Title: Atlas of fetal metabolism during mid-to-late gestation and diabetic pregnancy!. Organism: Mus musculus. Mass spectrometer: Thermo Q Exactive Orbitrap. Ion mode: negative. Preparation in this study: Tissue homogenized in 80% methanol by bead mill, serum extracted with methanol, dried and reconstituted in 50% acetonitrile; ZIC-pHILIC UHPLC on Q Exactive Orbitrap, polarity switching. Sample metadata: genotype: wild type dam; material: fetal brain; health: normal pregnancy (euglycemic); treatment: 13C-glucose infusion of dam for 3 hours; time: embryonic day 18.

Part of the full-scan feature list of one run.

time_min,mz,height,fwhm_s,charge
3.21,255.0958,1.1e4,36,-
3.21,223.1065,1.1e4,29,-
3.27,215.0652,6.2e4,45,1
3.27,309.1101,4.3e4,51,-
3.27,179.0329,2.7e4,38,-
3.27,136.0053,2.2e4,26,-
3.27,171.0753,1.9e4,81,-
3.27,111.0312,1.5e4,26,-
3.27,157.0595,1.5e4,99,-
3.27,195.0311,1.3e4,26,-
3.27,278.0391,1.3e4,26,-
3.27,237.0529,1.2e4,26,-
3.27,429.1252,1.2e4,26,-
3.32,392.0655,1.4e5,32,1
3.32,163.0160,1.2e5,29,-
3.32,429.1875,9.7e4,45,1
3.32,212.0000,7.9e4,19,-
3.32,132.0103,7.9e4,35,-
3.32,262.0651,7.4e4,39,-
3.32,451.1694,4.6e4,42,-
3.32,276.9294,4.1e4,87,-
3.32,254.0780,3.0e4,35,-
3.32,321.0780,2.5e4,38,-
3.32,182.0439,2.5e4,32,-
3.32,167.0514,2.3e4,58,-
3.32,151.0104,2.2e4,16,-
3.32,219.0990,2.0e4,38,-
3.32,346.0463,1.9e4,32,-
3.32,257.9225,1.2e4,39,-
3.32,275.9328,1.1e4,61,-
3.32,422.0331,1.1e4,29,-
3.37,281.0967,1.5e5,42,-
3.37,182.9860,8.7e4,26,-
3.37,322.0743,7.7e4,48,-
3.37,400.0510,5.6e4,38,-
3.37,218.1123,5.5e4,51,-
3.37,266.0873,5.2e4,39,-
3.37,207.0854,3.7e4,32,-
3.37,256.0570,2.9e4,42,-
3.37,218.1331,2.5e4,35,-
3.37,197.9556,2.1e4,93,-
3.37,485.1960,2.0e4,19,-
3.37,445.1965,1.7e4,29,-
3.37,106.0390,1.4e4,68,-
3.37,392.1166,1.3e4,19,-
3.37,141.0535,1.2e4,32,-
3.37,209.0280,1.1e4,29,-
3.37,344.0563,1.1e4,23,-
3.43,188.0542,7.5e4,42,-
3.43,180.0393,6.8e4,45,-
3.43,198.9520,6.8e4,233,-
3.43,257.0757,4.0e4,29,-
3.43,146.0799,3.7e4,48,-
3.43,220.9340,3.5e4,116,-
3.43,399.0545,1.7e4,26,-
3.43,470.0050,1.6e4,64,-
3.43,221.0279,1.4e4,23,-
3.43,165.0537,1.3e4,19,-
3.43,244.1281,1.3e4,64,-
3.48,73.0277,1.1e5,45,-
3.48,182.9550,1.1e5,26,-
3.48,144.0280,6.9e4,42,-
3.48,88.0385,6.7e4,58,-
3.48,243.1328,5.0e4,74,-
3.48,182.9956,4.1e4,115,-
3.48,166.0290,3.5e4,159,-
3.48,218.0871,2.1e4,32,-
3.48,344.1434,2.0e4,58,-
3.48,218.1217,1.7e4,19,-
3.48,218.1447,1.7e4,32,-
3.48,225.0855,1.6e4,84,-
3.48,218.0785,1.5e4,19,-
3.48,88.0102,1.2e4,26,-
3.48,122.0703,1.1e4,32,-
3.54,180.0315,1.2e5,51,-
3.54,256.0916,4.3e4,45,-
3.54,182.9807,2.9e4,19,-
3.54,163.0590,1.3e4,64,-
3.54,297.2409,1.2e4,58,-
3.54,214.0691,1.1e4,77,-
3.59,210.9838,6.6e4,45,-
3.59,193.0799,6.6e4,48,-
3.59,394.0891,5.7e4,26,-
3.59,182.9776,4.4e4,26,-
3.59,110.9737,4.1e4,19,-
3.59,243.0787,2.7e4,45,-
3.59,430.0931,2.0e4,19,-
3.59,120.9944,1.8e4,35,-
3.59,250.9762,1.7e4,48,-
3.59,133.0589,1.5e4,32,-
3.59,409.1794,1.5e4,19,-
3.59,178.9918,1.4e4,19,-
3.59,184.9355,1.1e4,32,-
3.64,379.0123,1.9e5,26,1
3.64,79.9551,9.7e4,32,-
3.64,116.9264,9.7e4,13,-
3.64,184.9659,6.8e4,58,-
3.64,194.9038,6.5e4,19,-
3.64,408.1117,6.3e4,29,-
3.64,400.0885,5.3e4,64,-
